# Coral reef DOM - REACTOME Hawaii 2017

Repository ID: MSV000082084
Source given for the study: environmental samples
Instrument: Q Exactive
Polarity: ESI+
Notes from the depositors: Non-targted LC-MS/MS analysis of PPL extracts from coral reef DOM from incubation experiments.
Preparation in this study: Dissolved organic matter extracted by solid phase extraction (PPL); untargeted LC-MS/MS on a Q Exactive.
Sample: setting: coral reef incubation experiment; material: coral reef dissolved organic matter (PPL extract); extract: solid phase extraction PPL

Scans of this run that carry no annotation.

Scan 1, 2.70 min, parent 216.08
125.015 3,
153.010 18,
155.026 3,
157.086 2,
171.021 16,
185.000 3,
198.068 100,
216.079 5

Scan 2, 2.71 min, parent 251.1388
119.049 7,
147.044 8,
165.055 13,
178.086 47,
179.034 6,
192.102 100,
206.081 55,
233.093 8,
233.129 9,
251.139 47

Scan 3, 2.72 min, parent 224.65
84.081 17,
102.091 15,
149.060 36,
165.055 8,
179.034 34,
179.070 100,
180.038 7,
180.074 13,
192.102 54,
193.105 8

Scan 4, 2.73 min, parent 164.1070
91.054 21,
119.049 100,
121.065 4,
137.060 16,
164.107 41

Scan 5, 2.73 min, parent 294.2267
84.081 5,
102.091 58,
160.133 8,
178.144 2,
218.175 2,
230.154 2,
236.186 2,
276.087 2,
276.217 6,
294.229 100

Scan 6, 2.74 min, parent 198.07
119.049 14,
120.053 19,
121.055 22,
139.066 5,
153.010 5,
164.107 30,
165.111 19,
166.113 100,
171.021 5,
198.068 6

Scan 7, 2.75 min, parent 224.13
84.081 13,
102.091 12,
119.049 6,
149.060 38,
165.055 8,
167.070 5,
179.034 59,
179.070 100,
192.102 55,
224.128 23

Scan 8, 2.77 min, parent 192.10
91.054 19,
100.076 4,
119.049 51,
147.044 17,
149.060 9,
165.055 100,
174.092 3,
192.102 79

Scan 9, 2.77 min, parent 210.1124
117.091 4,
119.049 3,
133.065 3,
147.044 6,
151.075 4,
165.055 100,
165.091 4,
179.070 3,
192.102 89,
210.112 19

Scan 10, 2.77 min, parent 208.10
105.070 5,
133.065 4,
151.075 15,
163.039 100,
190.086 3,
190.122 5,
191.128 3,
208.097 36

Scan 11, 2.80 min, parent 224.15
84.081 28,
102.091 24,
149.060 41,
165.055 9,
179.034 76,
179.070 100,
192.102 58,
193.050 11,
215.141 7,
224.147 72

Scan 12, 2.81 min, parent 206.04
178.050 100,
188.107 5

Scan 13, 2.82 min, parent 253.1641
83.049 100,
85.065 6,
87.044 19,
99.044 11,
101.060 26,
127.075 7,
129.091 7,
141.091 13,
159.102 14,
253.165 7

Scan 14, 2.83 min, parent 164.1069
91.054 21,
119.049 100,
121.065 3,
137.060 17,
164.107 43

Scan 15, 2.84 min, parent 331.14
117.091 11,
120.995 20,
139.006 100,
157.017 12,
179.037 2,
197.048 18

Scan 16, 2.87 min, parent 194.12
107.049 4,
121.065 30,
135.044 21,
149.060 92,
150.091 4,
151.075 5,
163.039 11,
167.070 8,
176.107 6,
194.118 100

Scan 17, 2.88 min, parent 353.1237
157.084 5,
160.988 3,
197.115 6,
215.126 7,
237.040 4,
255.156 23,
289.111 3,
295.081 4,
335.122 8,
353.125 100

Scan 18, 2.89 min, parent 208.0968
91.054 5,
105.070 6,
133.065 5,
151.075 18,
163.039 100,
163.075 3,
181.050 2,
190.086 2,
190.122 6,
208.097 39

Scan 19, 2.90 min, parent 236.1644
91.054 77,
101.060 8,
136.112 4,
144.102 24,
208.061 2,
236.165 100

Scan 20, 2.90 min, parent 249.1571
152.071 1,
177.091 1,
188.094 1,
203.119 2,
216.089 2,
231.003 1,
231.113 28,
249.157 100

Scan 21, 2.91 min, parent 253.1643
83.049 100,
85.065 6,
87.044 15,
99.044 10,
101.060 28,
129.091 6,
141.091 15,
159.102 15,
177.112 6,
208.133 20

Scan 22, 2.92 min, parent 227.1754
83.086 4,
100.112 100,
209.165 32,
227.175 41

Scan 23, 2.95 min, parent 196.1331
84.081 23,
102.091 30,
105.070 6,
107.049 4,
119.049 15,
133.065 19,
137.060 3,
164.107 38,
178.122 4,
196.133 100

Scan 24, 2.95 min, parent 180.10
120.081 12,
135.044 100,
180.102 25

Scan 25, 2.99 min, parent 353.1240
139.073 3,
157.083 1,
160.988 2,
178.998 4,
197.115 12,
215.126 10,
237.041 2,
255.157 32,
335.120 2,
353.125 100

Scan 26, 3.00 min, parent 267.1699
105.070 8,
133.065 23,
151.075 49,
163.075 23,
194.118 100,
208.133 52,
222.113 91,
235.144 32,
249.159 7,
267.171 33

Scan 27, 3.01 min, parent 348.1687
117.091 37,
120.995 21,
139.006 100,
157.017 19,
175.133 5,
179.037 3,
197.048 36,
215.058 9,
255.090 8,
331.142 19

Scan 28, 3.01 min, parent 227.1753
83.086 4,
100.112 100,
209.165 32,
227.176 44

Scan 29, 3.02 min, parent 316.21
105.068 5,
133.063 8,
151.075 24,
163.076 2,
165.037 2,
167.053 8,
208.133 30,
271.151 23,
284.131 65,
316.210 100

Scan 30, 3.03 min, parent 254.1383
105.070 4,
133.065 6,
151.075 14,
163.075 4,
179.070 100,
208.133 38,
209.081 69,
209.135 2,
222.112 3,
254.138 36

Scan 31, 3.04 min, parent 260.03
168.965 5,
196.960 21,
198.975 3,
214.970 16,
242.017 100,
260.028 8

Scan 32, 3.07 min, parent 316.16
91.054 2,
105.070 8,
133.065 9,
151.075 30,
165.037 3,
167.053 13,
208.133 3,
271.151 9,
284.131 100,
316.157 6

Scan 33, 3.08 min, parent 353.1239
139.073 2,
157.084 2,
160.988 2,
178.998 3,
197.115 11,
215.125 10,
237.040 2,
255.156 29,
335.118 1,
353.124 100

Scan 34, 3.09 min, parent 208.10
105.070 10,
133.065 9,
151.075 27,
163.039 100,
163.075 4,
165.091 12,
176.107 5,
179.107 8,
190.122 4,
208.097 36

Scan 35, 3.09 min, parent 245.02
86.096 100,
132.102 4,
170.963 4,
171.966 7,
198.958 5,
199.961 14,
216.968 4,
217.972 13,
227.083 4,
245.019 28

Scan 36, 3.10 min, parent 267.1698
105.070 8,
133.065 24,
151.075 52,
163.075 25,
194.118 100,
208.133 48,
222.113 79,
235.144 29,
249.159 7,
267.171 24

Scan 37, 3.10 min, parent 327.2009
83.049 100,
87.044 20,
99.044 8,
101.060 17,
127.075 12,
129.091 8,
141.091 17,
157.086 10,
159.102 10,
327.201 11

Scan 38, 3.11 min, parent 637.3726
149.060 2,
177.115 100,
178.123 66,
221.165 95,
244.015 7,
262.026 5,
592.315 14

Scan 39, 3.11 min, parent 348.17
117.091 26,
120.995 21,
139.006 100,
157.017 15,
175.133 3,
179.037 4,
197.048 39,
215.059 6,
255.090 8,
331.142 17

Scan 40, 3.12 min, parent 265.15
91.054 6,
131.034 13,
163.075 8,
177.055 79,
192.102 11,
219.150 30,
220.097 88,
233.129 6,
247.110 9,
247.144 100

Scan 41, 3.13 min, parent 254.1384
179.070 100,
195.065 2,
209.081 76,
222.113 3,
254.139 39

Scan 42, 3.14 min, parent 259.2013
83.086 3,
100.112 76,
111.044 7,
115.075 3,
117.139 7,
143.070 2,
209.165 20,
210.149 4,
227.175 9,
259.201 100

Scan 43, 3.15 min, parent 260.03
100.112 29,
101.115 24,
168.965 4,
196.960 18,
210.168 12,
214.952 10,
214.971 16,
228.179 6,
242.018 100,
260.028 6

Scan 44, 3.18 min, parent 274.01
182.944 2,
210.939 4,
228.950 57,
255.997 100,
274.007 34

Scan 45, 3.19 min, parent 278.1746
88.076 6,
91.054 34,
97.065 40,
116.071 2,
125.060 42,
136.112 20,
143.070 78,
186.112 5,
260.127 2,
278.175 100

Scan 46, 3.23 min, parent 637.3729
135.080 2,
151.076 2,
177.115 100,
178.123 67,
221.165 97,
592.315 19

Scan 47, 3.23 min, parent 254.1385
121.065 5,
151.075 4,
164.107 3,
177.055 10,
179.070 100,
195.065 7,
209.081 72,
222.113 36,
236.164 6,
254.139 37

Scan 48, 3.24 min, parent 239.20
118.094 3,
121.065 5,
149.060 19,
151.075 6,
162.092 7,
178.123 3,
194.118 100,
194.147 3,
207.149 13,
208.133 3

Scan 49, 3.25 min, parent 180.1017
119.049 2,
135.044 100,
149.060 15,
164.107 6,
180.102 26

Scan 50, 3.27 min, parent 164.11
91.054 27,
105.052 3,
106.073 5,
119.049 100,
121.065 3,
131.049 3,
137.060 24,
142.080 27,
153.070 4,
164.107 64

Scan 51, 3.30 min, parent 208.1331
79.054 6,
91.054 10,
103.054 3,
105.070 44,
133.065 58,
151.075 100,
163.075 17,
165.091 4,
208.133 64

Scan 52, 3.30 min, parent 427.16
83.049 9,
271.152 17,
289.162 21,
329.193 42,
345.101 6,
345.135 5,
363.110 7,
381.121 6,
409.116 7,
427.162 100

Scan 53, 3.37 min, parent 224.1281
93.070 3,
103.075 4,
117.091 4,
131.070 21,
149.060 44,
165.055 3,
167.070 6,
179.070 100,
192.102 15,
224.128 29

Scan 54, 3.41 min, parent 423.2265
133.017 14,
189.044 9,
191.059 9,
203.058 13,
205.075 8,
229.075 23,
231.090 25,
247.085 50,
249.101 100,
423.226 69

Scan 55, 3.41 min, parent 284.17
87.044 2,
89.060 18,
103.039 2,
117.055 100,
133.086 17,
161.081 5,
165.037 5,
177.115 4,
207.122 2,
267.144 20

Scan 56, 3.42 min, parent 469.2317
133.017 5,
191.059 6,
203.059 7,
205.074 4,
229.074 13,
231.090 18,
247.085 27,
249.101 71,
277.095 100,
423.227 36

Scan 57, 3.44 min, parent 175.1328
75.044 26,
79.054 12,
81.070 25,
87.081 10,
97.065 93,
99.080 13,
114.128 10,
115.075 100,
115.131 36,
117.091 69

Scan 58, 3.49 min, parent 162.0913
91.054 30,
119.049 100,
134.060 9,
134.096 5,
137.060 27,
138.986 3,
147.068 7,
162.091 76

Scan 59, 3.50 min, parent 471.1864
83.049 4,
227.126 1,
257.136 2,
315.177 4,
331.173 2,
333.188 11,
373.220 25,
395.136 1,
453.176 1,
471.187 100

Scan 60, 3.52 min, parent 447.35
83.049 14,
127.075 3,
133.065 11,
151.076 23,
163.075 8,
208.133 100,
212.117 3,
240.160 4,
402.229 3,
447.347 3

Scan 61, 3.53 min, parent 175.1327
75.044 24,
79.054 12,
81.070 25,
87.080 10,
97.065 100,
99.080 14,
101.096 5,
115.075 100,
117.091 65,
160.098 11

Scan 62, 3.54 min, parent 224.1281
93.070 4,
103.075 4,
117.055 9,
117.091 5,
131.070 19,
149.060 43,
167.070 6,
179.070 100,
192.102 6,
224.129 28

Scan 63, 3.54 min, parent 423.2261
133.017 13,
151.028 11,
191.059 17,
203.060 9,
229.076 11,
231.090 26,
247.085 35,
249.101 89,
405.169 16,
423.225 100

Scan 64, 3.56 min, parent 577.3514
133.065 3,
135.081 2,
151.075 2,
177.115 100,
178.123 69,
221.165 88,
487.237 2,
532.294 19

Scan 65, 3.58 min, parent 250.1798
91.054 62,
158.118 27,
250.180 100

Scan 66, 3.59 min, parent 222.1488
99.044 8,
106.065 7,
108.081 18,
122.096 8,
150.091 33,
177.055 7,
179.107 8,
194.154 7,
204.138 9,
222.149 100

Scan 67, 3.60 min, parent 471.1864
83.049 3,
257.137 1,
275.147 1,
315.178 20,
331.173 2,
333.188 18,
355.209 2,
373.220 41,
453.178 2,
471.187 100

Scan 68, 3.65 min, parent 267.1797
75.044 62,
93.055 15,
97.065 8,
99.080 8,
115.075 22,
117.091 100,
133.086 38,
151.097 10,
175.133 18,
267.180 22

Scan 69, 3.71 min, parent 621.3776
83.049 5,
105.070 3,
127.075 4,
133.065 7,
135.080 14,
151.075 4,
165.037 3,
178.123 100,
576.320 25

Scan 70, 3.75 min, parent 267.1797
75.044 65,
93.055 11,
97.065 9,
99.080 8,
115.075 23,
117.091 100,
133.086 37,
151.097 8,
175.133 10,
267.180 19

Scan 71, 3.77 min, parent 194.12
88.112 8,
107.049 16,
121.065 18,
133.065 7,
135.044 11,
149.060 100,
151.075 9,
153.067 28,
162.072 6,
194.117 72

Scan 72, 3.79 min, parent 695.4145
83.049 4,
105.070 3,
127.075 5,
133.065 6,
135.080 11,
151.076 4,
177.115 62,
178.123 100,
221.165 57,
650.357 24

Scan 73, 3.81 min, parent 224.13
93.070 4,
131.070 6,
135.081 2,
149.060 45,
163.075 8,
167.070 6,
179.070 100,
193.086 8,
224.128 29

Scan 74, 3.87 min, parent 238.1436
91.054 2,
103.054 2,
105.070 2,
133.065 4,
135.080 14,
163.075 79,
181.086 17,
193.086 100,
206.117 7,
238.144 12

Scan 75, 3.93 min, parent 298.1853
83.049 8,
101.060 100,
115.075 10,
117.091 48,
147.065 11,
165.076 5,
175.133 6,
205.107 11,
263.149 4,
281.159 33

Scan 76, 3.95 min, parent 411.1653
157.084 3,
197.115 7,
215.126 3,
255.157 19,
271.151 3,
273.167 19,
295.082 2,
313.198 46,
393.159 2,
411.166 100

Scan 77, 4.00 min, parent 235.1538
83.049 100,
85.065 7,
87.044 6,
101.060 13,
127.075 3,
129.091 4,
141.091 13,
159.102 7,
189.164 3

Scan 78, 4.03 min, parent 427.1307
102.091 5,
133.017 5,
191.059 9,
229.074 4,
231.090 10,
247.085 9,
249.101 26,
289.132 5,
347.204 5,
427.131 100

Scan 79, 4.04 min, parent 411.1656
178.998 2,
197.115 10,
215.126 2,
237.040 2,
255.157 20,
271.151 3,
273.167 19,
313.198 44,
393.157 2,
411.166 100

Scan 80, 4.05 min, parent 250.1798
84.081 3,
91.054 77,
115.075 47,
158.118 26,
250.180 100

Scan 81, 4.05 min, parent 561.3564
115.075 5,
133.065 16,
135.080 3,
151.075 5,
165.037 13,
176.107 5,
178.123 100,
221.165 12,
498.288 6,
516.299 53

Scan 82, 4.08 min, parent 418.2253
105.070 7,
115.075 8,
133.065 12,
135.080 26,
151.075 22,
165.037 6,
178.123 92,
194.118 100,
400.216 31,
418.227 9

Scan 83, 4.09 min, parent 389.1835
99.080 3,
101.096 2,
117.091 17,
120.995 27,
139.006 100,
157.017 12,
179.037 4,
197.048 24,
255.089 4,
309.093 2

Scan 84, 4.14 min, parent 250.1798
84.081 3,
91.054 67,
115.075 41,
158.118 24,
232.096 1,
250.180 100

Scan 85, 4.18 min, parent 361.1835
129.018 10,
177.115 12,
185.081 5,
215.126 46,
303.140 1,
316.103 5,
361.184 100

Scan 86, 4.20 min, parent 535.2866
115.075 5,
135.080 14,
165.037 3,
173.096 2,
177.115 100,
178.123 31,
189.091 2,
210.095 7,
267.159 3,
490.229 42

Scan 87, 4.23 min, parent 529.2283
83.049 5,
227.125 2,
315.177 3,
333.188 2,
373.220 24,
389.215 3,
391.230 17,
431.261 43,
511.219 2,
529.229 100

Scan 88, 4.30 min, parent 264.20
91.054 96,
112.007 2,
172.133 50,
218.921 100

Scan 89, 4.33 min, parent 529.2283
83.049 3,
178.123 3,
315.177 9,
373.220 20,
389.215 2,
391.230 20,
431.261 37,
453.177 3,
511.219 3,
529.229 100

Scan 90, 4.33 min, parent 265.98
75.044 7,
91.054 3,
115.075 5,
117.091 4,
133.086 7,
191.127 2,
220.918 100,
249.169 15

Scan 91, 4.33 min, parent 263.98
91.054 100,
172.133 57,
218.921 36,
263.978 25

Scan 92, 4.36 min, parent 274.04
168.965 4,
196.960 17,
198.975 3,
214.970 13,
242.017 100,
274.043 3

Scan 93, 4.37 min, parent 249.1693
75.044 100,
91.039 9,
97.065 21,
99.080 5,
113.060 7,
115.075 52,
117.091 12,
133.086 56,
191.128 6,
249.167 12

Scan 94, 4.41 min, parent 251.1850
81.070 2,
99.080 7,
101.096 4,
115.075 6,
117.091 100,
175.133 16,
193.143 8,
251.185 13

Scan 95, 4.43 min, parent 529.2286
83.049 6,
315.177 6,
333.189 5,
373.220 20,
391.230 18,
431.261 35,
453.177 2,
471.188 3,
511.224 3,
529.229 100

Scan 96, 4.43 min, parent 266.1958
75.044 43,
97.065 10,
115.075 34,
117.091 23,
129.018 32,
133.086 35,
173.117 11,
185.081 22,
191.128 10,
249.170 100

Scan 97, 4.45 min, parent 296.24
101.060 3,
103.039 3,
115.075 3,
117.091 40,
175.133 14,
193.143 6,
251.185 37,
264.868 100

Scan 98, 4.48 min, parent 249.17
75.044 66,
97.065 37,
99.080 6,
113.060 8,
115.075 100,
117.091 21,
133.086 35,
173.117 7,
191.128 6,
249.170 7

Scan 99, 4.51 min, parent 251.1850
99.080 4,
115.075 2,
117.091 100,
135.102 12,
175.133 4,
251.185 15

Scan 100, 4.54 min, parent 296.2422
99.080 3,
115.075 7,
117.091 100,
135.102 4,
175.133 34,
233.175 3,
251.185 82

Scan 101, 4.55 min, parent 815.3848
104.062 2,
105.070 2,
133.065 2,
150.068 3,
151.075 3,
176.107 3,
177.115 100,
178.123 55,
221.165 71,
770.328 8

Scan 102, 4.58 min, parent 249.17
75.044 35,
87.080 3,
97.065 35,
99.080 4,
113.060 4,
115.075 100,
117.091 11,
133.086 19,
173.117 4,
249.170 9

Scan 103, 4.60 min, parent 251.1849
99.080 7,
101.096 3,
115.075 6,
117.091 100,
175.133 17,
251.185 14

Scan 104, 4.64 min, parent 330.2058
84.081 11,
102.091 32,
107.049 3,
135.080 23,
178.123 1,
196.133 1,
241.122 1,
267.138 9,
312.195 1,
330.206 100

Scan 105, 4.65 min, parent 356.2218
83.049 2,
84.081 14,
101.060 3,
102.091 26,
133.065 2,
161.096 28,
177.115 5,
209.141 3,
293.153 8,
356.222 100

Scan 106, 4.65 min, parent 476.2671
105.070 5,
115.075 6,
133.065 11,
135.080 18,
151.075 17,
165.037 6,
178.122 77,
194.117 100,
267.159 6,
458.257 15

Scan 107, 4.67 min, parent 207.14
84.081 100,
85.089 3,
102.091 26,
107.049 2,
135.080 10,
161.096 5,
207.144 26

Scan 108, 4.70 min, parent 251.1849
99.080 6,
115.075 7,
117.091 100,
135.102 2,
175.133 11,
233.175 2,
251.185 11

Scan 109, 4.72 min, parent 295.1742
75.044 10,
83.049 15,
87.044 10,
101.060 100,
103.039 74,
117.091 20,
121.050 6,
145.086 28,
161.081 21,
179.091 3

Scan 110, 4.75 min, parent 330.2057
84.081 12,
102.091 31,
107.049 3,
135.080 22,
178.123 1,
196.134 1,
241.123 1,
267.138 8,
312.194 1,
330.206 100

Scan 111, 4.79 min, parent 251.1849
81.070 2,
99.080 10,
101.096 4,
115.075 6,
117.091 100,
135.102 3,
175.133 13,
193.144 4,
251.185 16

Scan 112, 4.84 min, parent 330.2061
84.081 9,
102.091 26,
107.049 2,
135.080 19,
178.123 1,
196.133 1,
241.122 1,
267.138 8,
312.195 1,
330.206 100

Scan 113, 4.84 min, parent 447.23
115.075 5,
117.091 34,
120.995 25,
139.006 100,
157.017 10,
175.133 7,
179.037 4,
197.048 27,
216.149 9,
431.291 5

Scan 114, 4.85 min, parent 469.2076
197.115 10,
215.126 5,
216.149 4,
255.157 27,
313.198 27,
331.209 29,
353.124 5,
371.241 46,
393.155 11,
469.208 100

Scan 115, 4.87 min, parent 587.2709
83.049 4,
373.220 10,
391.230 3,
413.252 4,
431.262 24,
447.257 3,
449.272 21,
489.303 38,
511.219 4,
587.271 100

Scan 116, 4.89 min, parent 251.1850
99.080 7,
115.075 7,
117.091 100,
135.102 3,
175.133 13,
193.143 2,
251.186 13

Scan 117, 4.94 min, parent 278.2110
91.054 44,
186.149 25,
278.211 100

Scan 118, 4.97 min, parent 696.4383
83.049 4,
87.044 20,
89.060 100,
131.070 5,
133.086 73,
164.107 28,
177.112 20,
178.123 8,
194.117 5,
447.347 6
